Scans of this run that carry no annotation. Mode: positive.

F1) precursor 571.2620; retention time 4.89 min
137.0472 3
379.2949 2
437.2825 2
439.3006 2
455.2328 4
455.2787 2
457.2859 2
457.3330 6
458.3164 2
473.2448 2
473.2921 3
475.2430 2
475.3406 14
476.3412 4
515.3043 2
515.3464 3
517.2211 2
535.2477 5
536.2199 2
553.2516 15
554.2483 5
571.2638 100

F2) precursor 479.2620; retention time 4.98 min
105.0692 8
126.0228 11
133.0913 5
135.1164 5
142.0618 4
145.1004 7
147.1194 6
149.1298 9
161.1341 5
175.1143 5
187.1525 5
189.1644 7
199.1493 5
213.1613 8
215.1718 5
221.2017 5
255.2173 6
381.2810 5
381.3144 6
383.3231 6
464.2793 6
479.2624 100

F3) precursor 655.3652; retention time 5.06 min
123.0537 1
161.0998 1
243.1793 1
261.1737 1
287.1351 1
365.3017 1
473.3100 1
553.2665 1
584.2913 1
589.3546 1
655.3677 100

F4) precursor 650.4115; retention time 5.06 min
121.0610 21
133.0862 75
161.0950 100
175.0969 23
177.1088 42
187.1149 26
205.1218 56
207.1346 11
217.1608 39
223.1335 14
249.1471 29
261.1861 37
263.1601 17
267.1515 18
293.1729 22
349.2375 13
381.2215 18
531.2537 12
531.3181 34
532.3066 13
587.3805 45
588.3800 28

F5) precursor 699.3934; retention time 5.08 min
120.0801 1
121.0940 1
170.0392 1
175.1003 1
184.0724 2
198.0928 1
206.1180 1
207.1374 1
218.1659 1
295.8939 1
381.3166 1
410.2581 1
414.2887 2
415.4288 1
419.1885 1
438.2370 1
472.2860 1
522.2768 1
601.3770 1
628.3064 2
665.7734 1
699.3938 100

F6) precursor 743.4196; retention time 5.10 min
102.0547 2
115.0575 2
142.9380 2
146.0682 2
158.0525 2
172.0803 2
216.1006 3
259.1639 2
302.0792 2
335.1937 2
353.2356 5
383.3362 2
414.3005 2
482.1900 2
554.2109 2
558.0284 2
577.1918 2
577.2814 2
613.2156 2
641.4066 2
664.0657 2
743.4197 100

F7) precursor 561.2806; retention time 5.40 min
122.0564 2
141.0199 4
142.9102 6
142.9379 46
143.9395 2
144.9353 2
159.1138 2
160.9540 2
161.1330 2
184.0766 6
185.0849 2
215.1779 3
257.2173 3
297.2625 2
363.3176 2
385.3495 3
441.3372 2
481.2941 2
541.2469 2
558.2711 2
559.2707 13
561.2833 100

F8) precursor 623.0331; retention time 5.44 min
269.9379 5
287.9504 6
289.9427 9
290.9264 5
291.9401 6
331.9542 13
351.9600 10
353.9540 5
373.9586 6
391.9702 5
393.9698 25
395.9725 6
413.9746 13
415.9694 13
455.9851 18
457.9764 5
475.9933 20
477.9884 37
540.0062 100
541.0114 14
558.0121 32
623.0297 99

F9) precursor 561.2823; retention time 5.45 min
142.9388 52
144.9323 2
160.9375 1
184.0769 2
194.0763 1
271.2213 1
365.3190 3
366.3382 1
441.3323 5
442.3383 2
459.2428 1
459.3325 1
461.2705 1
463.2695 1
463.3179 1
464.3299 1
544.2802 1
555.2641 2
556.2755 1
558.2693 1
559.2725 3
561.2830 100

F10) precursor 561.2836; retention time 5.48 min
104.1133 2
142.9368 47
144.9360 2
159.1173 2
184.0747 2
187.1117 1
203.0590 2
213.1659 1
255.1724 1
282.2769 1
283.2378 1
365.2954 2
385.3382 1
441.3396 3
457.3209 1
459.3470 3
544.2143 1
555.2743 3
557.2871 1
558.2340 1
559.2552 3
561.2828 100

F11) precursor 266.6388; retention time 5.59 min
104.1083 42
112.9946 13
125.0022 7
131.0008 7
136.9206 4
149.0113 22
162.9483 5
163.0199 7
167.0235 14
181.0267 5
184.0719 100
185.0784 6
190.9617 22
198.9704 8
210.9681 7
216.9776 36
228.9758 25
240.0880 6
244.0281 6
246.9888 6
254.9914 10
258.0345 8

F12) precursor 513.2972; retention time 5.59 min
104.1077 32
146.9554 1
146.9829 12
184.0715 4
216.9802 2
311.2565 17
312.2605 1
337.2416 1
383.3340 1
413.2050 3
447.1605 1
457.2311 100
458.2255 6
463.2852 1
476.2448 2
476.3147 5

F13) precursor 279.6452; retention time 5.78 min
104.1090 33
107.0880 5
124.9944 11
131.0011 8
136.9305 6
149.0126 16
167.0226 12
169.0511 4
172.9553 5
181.0223 6
184.0737 100
185.0789 5
190.9592 13
192.9587 6
198.9670 6
216.9792 31
228.9783 31
240.0991 10
246.9887 12
254.9947 5
258.0414 11
273.0031 4

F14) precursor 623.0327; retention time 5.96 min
125.9887 5
168.0058 6
248.9802 5
269.9327 6
289.9444 9
331.9507 11
333.9431 5
349.9634 7
351.9562 10
373.9598 5
393.9652 17
413.9785 17
415.9721 14
455.9871 23
457.9837 6
475.9933 25
477.9892 36
540.0045 100
541.0049 12
558.0120 34
559.0234 6
623.0344 84

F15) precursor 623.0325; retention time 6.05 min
204.9781 8
289.9437 13
290.9182 7
311.9420 5
329.9511 9
331.9516 18
351.9530 10
353.9559 6
373.9559 6
393.9703 27
395.9721 6
413.9816 15
415.9699 19
455.9883 21
457.9878 7
475.9914 29
477.9906 41
539.8659 6
540.0034 91
541.0144 17
558.0142 47
623.0325 100

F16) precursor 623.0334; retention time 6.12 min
125.9912 5
269.9394 5
288.9283 5
289.9474 12
290.9257 5
329.9471 5
331.9539 11
351.9579 10
353.9500 7
373.9693 6
391.9725 5
393.9715 22
413.9740 15
415.9712 14
455.9854 16
457.9734 7
475.9910 26
477.9875 43
540.0063 100
541.0046 9
558.0151 35
623.0334 87

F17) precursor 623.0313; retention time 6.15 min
269.9388 5
289.9410 6
291.9395 5
331.9550 15
351.9595 9
353.9557 6
391.9790 5
393.9707 31
395.9666 5
411.9741 6
413.9740 18
415.9719 17
455.9895 27
457.9854 8
475.9869 21
477.9868 33
478.9841 6
540.0058 100
541.0011 12
557.9414 5
558.0129 31
623.0339 90

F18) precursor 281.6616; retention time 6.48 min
104.1078 11
107.0906 5
112.9955 6
125.0012 9
149.0240 100
150.0257 18
154.9395 7
167.0232 7
172.9465 8
184.0756 37
210.9623 7
216.9389 6
216.9648 5
216.9865 7
224.1011 7
228.9440 6
228.9812 11
236.0650 8
239.9955 6
240.1044 5
240.1340 6
246.9750 6

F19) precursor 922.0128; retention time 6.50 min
104.1124 11
174.9474 4
265.1421 4
301.1305 19
302.1369 6
303.2474 4
305.1819 4
335.2561 5
336.2275 4
337.2775 5
339.2901 6
443.2501 4
460.2501 4
487.2793 8
512.3082 4
518.3200 9
540.2728 4
546.3439 13
547.3175 6
789.9891 5
919.5673 5
922.0183 100

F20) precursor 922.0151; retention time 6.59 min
204.0824 4
301.0854 5
301.1362 19
302.1402 8
337.2715 6
449.3432 5
482.2603 4
487.2825 5
488.3027 8
489.3178 4
520.3076 4
546.3210 5
546.3614 4
644.0177 8
790.0535 4
922.0129 100

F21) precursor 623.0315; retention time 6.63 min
287.9478 5
289.9497 5
290.9250 5
309.9465 5
331.9552 12
333.9518 5
349.9590 4
351.9556 10
353.9534 4
373.9603 5
393.9673 22
413.9811 16
415.9725 17
455.9866 22
457.9867 7
475.9961 18
477.9861 40
540.0051 98
541.0114 11
558.0173 28
559.0056 4
623.0322 100

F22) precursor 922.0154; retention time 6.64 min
105.1133 5
152.0366 4
184.0706 5
202.9888 5
301.1235 21
301.1452 28
302.1484 6
380.9056 5
461.2885 4
479.2974 4
487.2752 5
546.3589 7
570.7910 5
678.9852 4
922.0162 100

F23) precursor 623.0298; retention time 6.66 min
289.9436 9
290.9240 7
309.9461 5
331.9518 19
351.9611 10
353.9566 5
371.9677 4
373.9659 6
393.9667 26
413.9745 11
414.9567 5
415.9725 16
416.9576 5
455.9850 25
457.9849 6
475.9861 22
477.9880 36
540.0052 88
541.0067 11
558.0161 35
559.0149 6
623.0322 100

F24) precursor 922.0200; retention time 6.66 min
104.1042 4
128.0809 5
181.0360 3
197.0569 4
244.8989 4
268.0999 3
274.0876 4
301.1316 16
302.1288 4
356.0334 3
922.0157 100

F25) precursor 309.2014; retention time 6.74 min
112.1115 5
170.1122 5
172.9377 6
213.9558 5
221.1533 12
226.9264 6
236.0327 6
309.2052 100

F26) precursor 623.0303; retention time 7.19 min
247.9305 4
289.9397 6
311.9543 4
329.9583 5
331.9498 11
351.9554 8
352.9610 5
367.1893 6
393.9708 27
395.9720 4
413.9747 14
415.9641 12
455.9798 16
457.9785 6
475.9931 20
477.9899 36
478.9780 8
540.0065 100
541.0099 10
558.0168 23
559.0170 5
623.0317 85

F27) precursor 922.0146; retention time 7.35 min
140.0682 5
184.0632 7
292.1128 7
301.1443 5
326.1951 6
375.2234 16
376.2259 5
638.0798 6
789.4540 5
922.0153 100

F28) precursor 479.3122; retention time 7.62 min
105.0692 3
120.0822 7
122.0742 3
138.1203 3
157.0670 3
308.1028 3
328.2299 3
339.2954 3
479.3106 100

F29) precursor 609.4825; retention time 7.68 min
104.1103 7
142.9372 3
144.9271 2
174.0558 2
184.0719 12
194.1124 2
200.9398 4
205.0919 2
309.2109 2
325.2022 3
325.2267 3
326.2348 2
327.1518 2
327.2258 100
328.1662 2
328.2272 22
329.2442 3
377.2332 4
457.3082 2
509.2549 3
606.4529 3

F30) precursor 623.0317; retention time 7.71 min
125.9950 6
287.9475 8
289.9431 8
331.9510 12
333.9440 5
351.9602 10
391.9696 5
393.9694 24
395.9660 7
413.9735 15
415.9759 15
455.9838 16
457.9740 7
475.9948 20
477.9862 38
478.9843 7
540.0072 100
540.9729 5
541.0108 13
558.0193 32
559.0265 5
623.0350 82

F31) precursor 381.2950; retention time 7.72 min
107.0836 5
124.9982 5
148.9979 6
184.0428 11
184.0750 11
255.2004 7
264.2675 8
342.2397 12
381.2973 100

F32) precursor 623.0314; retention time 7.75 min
125.9903 8
267.9425 7
287.9438 9
289.9416 13
311.9514 7
329.9492 8
331.9543 12
351.9570 10
393.9675 25
395.9655 9
413.9766 17
415.9630 14
455.9875 24
457.9915 10
475.9895 22
477.9855 38
494.0002 7
539.9293 9
540.0054 100
541.0072 10
558.0174 28
623.0292 86

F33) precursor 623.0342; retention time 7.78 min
125.9968 5
289.9450 8
290.9236 7
331.9545 14
333.9504 5
351.9586 10
352.9426 7
353.9568 6
373.9604 6
393.9626 22
413.9768 17
415.9670 12
455.9878 16
457.9889 8
475.9909 29
477.9887 41
478.9804 7
540.0034 100
541.0058 14
558.0176 37
559.0153 7
623.0303 91

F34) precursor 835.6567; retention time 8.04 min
146.9821 48
184.0717 25
329.2418 7
630.6013 4
650.4636 5
650.5877 46
651.5908 28
652.4453 4
652.6002 100
653.4971 6
653.6077 32
654.6129 30
655.6129 15
774.5784 26
775.5764 18
776.5912 65
777.5973 33
778.5058 5
778.6132 25
779.5901 6
833.6521 18
835.6689 49

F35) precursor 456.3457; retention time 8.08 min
96.0788 5
134.9983 3
166.1572 9
189.1272 7
245.1914 9
284.1971 6
297.1816 16
299.2278 3
313.1786 4
313.2521 45
314.2489 13
326.2099 5
340.2594 16
341.2654 7
344.2220 7
356.2917 6
382.2524 9
382.2785 12
383.2724 4
400.2762 12
410.3385 7
456.3430 100

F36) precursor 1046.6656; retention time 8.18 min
158.9626 5
184.0661 5
218.9117 4
264.2680 4
273.1874 5
368.8522 6
544.3534 4
782.6077 5
818.1364 4
884.6161 11
996.6116 4
1046.6670 100

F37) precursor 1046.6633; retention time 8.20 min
135.0043 6
200.9493 5
222.8867 6
226.9476 6
386.8086 5
538.7695 5
576.4498 5
577.7165 5
715.1331 5
884.5938 7
1008.5433 5
1046.6649 100

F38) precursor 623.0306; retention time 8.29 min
125.9892 8
206.9709 7
216.9240 14
226.9458 8
248.9304 8
290.9275 12
331.9575 12
333.9534 11
351.9516 11
393.9651 21
413.9726 17
415.9655 26
455.9858 19
457.9806 7
475.9865 34
477.9918 56
478.9853 10
540.0057 92
541.0120 14
557.9545 10
558.0211 38
623.0330 100

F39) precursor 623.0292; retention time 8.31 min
216.9222 6
226.9471 8
245.9411 8
287.9455 10
289.9416 7
331.9553 7
333.9471 8
349.9559 7
351.9599 8
353.9573 7
391.9603 7
393.9686 18
413.9691 19
415.9708 11
455.9873 23
475.9899 25
477.9815 34
496.0043 7
540.0048 100
540.9955 12
558.0190 31
623.0317 96

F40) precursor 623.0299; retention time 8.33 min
216.9315 8
226.9482 9
269.9413 8
289.9259 6
309.9626 6
311.9399 10
331.9534 12
332.9430 7
351.9568 11
353.9585 8
373.9594 7
393.9671 15
413.9803 29
415.9649 14
455.9907 21
475.9926 24
477.9262 6
477.9891 43
540.0067 100
541.0121 8
558.0113 26
623.0354 95

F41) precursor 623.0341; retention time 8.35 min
216.9297 6
226.9518 9
248.9093 6
269.9355 7
289.9415 7
290.9314 7
291.9287 9
311.9493 6
329.9638 7
331.9544 18
333.9521 7
351.9653 19
393.9713 28
413.9734 22
415.9768 19
455.9849 37
475.9848 26
477.9911 53
540.0057 100
541.0062 25
558.0170 36
623.0338 91

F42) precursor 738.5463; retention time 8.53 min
120.9734 4
134.9945 5
158.9655 9
184.0346 5
184.0767 22
185.0731 5
187.0907 4
200.9529 4
206.8928 4
216.8862 6
216.9182 8
226.9408 10
262.9474 7
313.2685 5
381.1919 4
383.8989 5
390.9162 4
484.3027 5
519.3973 4
621.0712 4
735.4979 4
738.5539 100

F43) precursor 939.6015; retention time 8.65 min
226.9445 1
661.4022 1
662.4098 1
937.5790 5
939.5984 100

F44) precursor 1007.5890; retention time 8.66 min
135.0020 5
158.9551 5
216.9160 6
226.9070 5
226.9516 9
259.9930 4
268.9278 6
336.9240 5
394.8778 5
462.8739 3
467.9005 4
581.2287 5
939.4539 12
939.5091 22
939.5980 100
940.4254 9
940.6035 79
940.7244 4
941.6052 18

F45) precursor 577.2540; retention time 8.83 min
135.0054 10
137.0742 3
142.9377 26
158.9633 4
164.8601 4
164.9206 100
166.9270 8
184.8946 9
200.9556 4
216.9340 6
244.9861 3
250.9166 3
264.2679 3
268.2993 25
276.9813 3
312.8448 3
359.2126 3
459.2087 5
459.2508 4
574.3657 4
575.4440 5

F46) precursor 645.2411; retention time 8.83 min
135.0017 6
142.8668 5
142.9315 33
156.9728 5
158.9665 5
164.9198 100
166.9200 11
202.9662 4
216.9210 14
232.9025 27
234.8971 4
244.9844 5
264.8402 5
315.2216 5
335.2163 4
362.2182 4
373.2495 5
509.2639 6
642.4827 5

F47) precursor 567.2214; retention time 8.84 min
135.0040 4
142.9334 5
158.9210 3
158.9664 16
161.1311 3
164.8829 5
164.9197 100
166.9231 5
184.8909 8
222.9184 3
226.8846 3
226.9244 5
226.9523 23
264.2250 3
287.9116 3
299.1707 3
367.3213 3
565.5286 3

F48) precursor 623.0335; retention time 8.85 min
158.9675 11
164.9200 22
206.9766 10
216.9255 16
222.8781 30
226.9497 21
309.9423 10
331.9537 28
351.9633 19
352.9512 11
373.9608 12
393.9665 26
415.9737 15
455.9854 33
457.9824 11
475.9923 37
477.9899 67
478.9845 11
540.0070 100
541.0095 14
558.0262 32
623.0364 74

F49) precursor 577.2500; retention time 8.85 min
104.0904 4
120.9886 4
135.0027 6
142.9378 35
155.0133 4
160.9461 6
164.9200 100
166.9175 5
184.8887 5
201.1809 4
202.9334 5
216.8937 6
216.9175 9
241.0518 6
258.9200 4
268.2575 7
268.2947 18
295.1715 4
311.3020 8
459.2906 4
509.2758 6
575.4165 6

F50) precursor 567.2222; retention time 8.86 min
97.0480 5
104.1079 9
142.9221 5
142.9408 9
147.1271 6
158.9608 19
164.8611 9
164.9199 100
166.9122 6
189.1738 10
201.1625 5
226.9451 27
310.3101 5
371.1707 4
504.5181 4

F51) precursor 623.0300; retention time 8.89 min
158.9670 14
200.9535 9
204.9799 8
216.9258 15
226.9514 27
311.9501 11
353.9572 13
393.9724 18
413.9563 13
413.9882 10
415.9587 10
455.9830 15
457.9873 9
475.9773 16
476.0046 21
477.9904 37
540.0068 100
541.0115 20
542.0094 8
558.0129 33
559.0205 9
623.0247 70

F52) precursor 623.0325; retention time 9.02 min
125.9915 8
158.9680 11
200.9512 15
216.9220 11
226.9500 24
267.9422 9
291.9364 8
331.9501 20
333.9476 11
351.9584 20
393.9756 26
413.9727 16
415.9618 11
455.9912 20
475.9844 25
477.9882 32
539.9256 14
540.0045 70
541.0089 11
558.0154 30
558.4791 56
623.0381 100

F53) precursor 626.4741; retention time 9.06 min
158.9633 23
200.9523 9
216.9215 29
218.9228 7
224.1379 5
226.9219 7
226.9529 38
227.9593 6
237.9166 5
284.9046 8
291.9364 6
394.9631 5
456.9904 6
477.9769 5
558.3477 6
558.4863 100
559.3698 5
559.4882 47
560.4658 6
560.5065 8
623.0350 31
624.0494 11

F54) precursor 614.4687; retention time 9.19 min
128.9428 2
135.0048 4
158.9656 6
200.9512 3
216.8813 4
216.9230 26
218.9229 4
226.9058 3
226.9525 18
284.2585 3
329.1991 3
342.8713 2
546.3179 3
546.4849 100
547.3762 5
547.4873 30
548.4911 7
611.3435 2
611.3842 3
611.4318 4
611.4741 4
612.5217 3

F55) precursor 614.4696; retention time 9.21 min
158.9545 9
200.9473 13
206.8922 11
208.8817 6
216.9195 48
218.8806 6
218.9157 8
226.9526 55
266.8463 6
270.9666 10
284.9863 6
325.2041 7
546.3793 12
546.4878 100
547.4925 22
548.4804 7
611.4354 14
611.4893 9
611.5729 6
612.4313 12
612.4802 16
612.5566 10

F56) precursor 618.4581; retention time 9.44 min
164.9236 2
182.9407 2
218.9146 2
289.9334 2
309.9470 2
351.9498 2
393.9596 4
413.9736 2
415.9671 3
455.9778 3
540.0042 11
542.4824 2
558.0054 3
560.3230 2
560.3753 6
560.4988 100
561.3782 3
561.4999 29
562.4344 3
562.5078 5
562.5521 2
563.5155 2

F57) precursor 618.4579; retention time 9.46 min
132.9892 3
164.9130 3
167.9979 4
200.9565 4
309.9637 3
331.9271 3
333.8864 3
393.9722 9
396.9364 4
415.9337 3
415.9798 5
477.9065 3
477.9858 4
539.9893 14
558.0125 4
560.3723 9
560.4965 100
561.3580 4
561.4336 8
561.5009 58
562.5072 6
615.3785 3

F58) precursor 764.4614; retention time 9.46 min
158.9637 100
159.9642 9
184.0718 4
200.9536 4
206.8967 4
207.8983 2
216.8820 3
216.9226 11
225.1035 3
226.9517 56
227.9521 3
228.9212 3
232.9038 5
315.0104 2
427.8646 2
459.1751 2
508.2365 4
560.4208 5
560.4929 32
561.5034 16
586.5004 5
694.4783 3

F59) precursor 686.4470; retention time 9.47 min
142.9362 3
148.0040 3
158.9678 4
175.0404 4
184.0585 3
208.8889 3
216.9226 14
218.9155 5
222.8787 6
226.9441 7
277.8934 3
282.8510 3
499.6080 4
560.2813 4
560.3430 5
560.4977 100
561.4241 6
561.5010 36
562.5029 5
562.5461 5
686.4406 4

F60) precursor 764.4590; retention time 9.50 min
142.9330 6
158.9655 84
216.9187 25
218.9181 24
222.8801 11
225.1043 8
226.9518 100
232.9081 6
240.8788 6
248.9921 7
270.9648 6
276.8752 6
277.1814 6
325.2199 6
327.1630 7
354.8870 8
427.8337 6
560.5040 41
561.4869 7
562.4947 13
586.4719 6
696.9972 6

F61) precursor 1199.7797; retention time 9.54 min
565.1373 2
1197.7644 3
1199.7838 100

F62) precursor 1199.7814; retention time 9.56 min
135.0104 4
226.9540 9
300.8944 3
370.3796 3
400.8372 3
422.8762 3
529.8787 3
562.5136 3
586.5430 3
814.9045 2
901.6173 3
1197.7769 5
1199.7864 100

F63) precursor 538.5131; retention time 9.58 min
200.9529 30
216.9145 6
252.2666 23
254.2744 17
255.2820 6
256.2640 71
257.2599 9
264.2652 92
265.2686 29
266.2847 100
267.2947 11
282.2704 25
284.2914 87
285.3001 16
302.3087 10
504.4985 7
522.5201 58
523.4294 5
523.4919 5
523.5298 12
536.5009 17
536.6156 7

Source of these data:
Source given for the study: animalia
MS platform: maXis
Preparation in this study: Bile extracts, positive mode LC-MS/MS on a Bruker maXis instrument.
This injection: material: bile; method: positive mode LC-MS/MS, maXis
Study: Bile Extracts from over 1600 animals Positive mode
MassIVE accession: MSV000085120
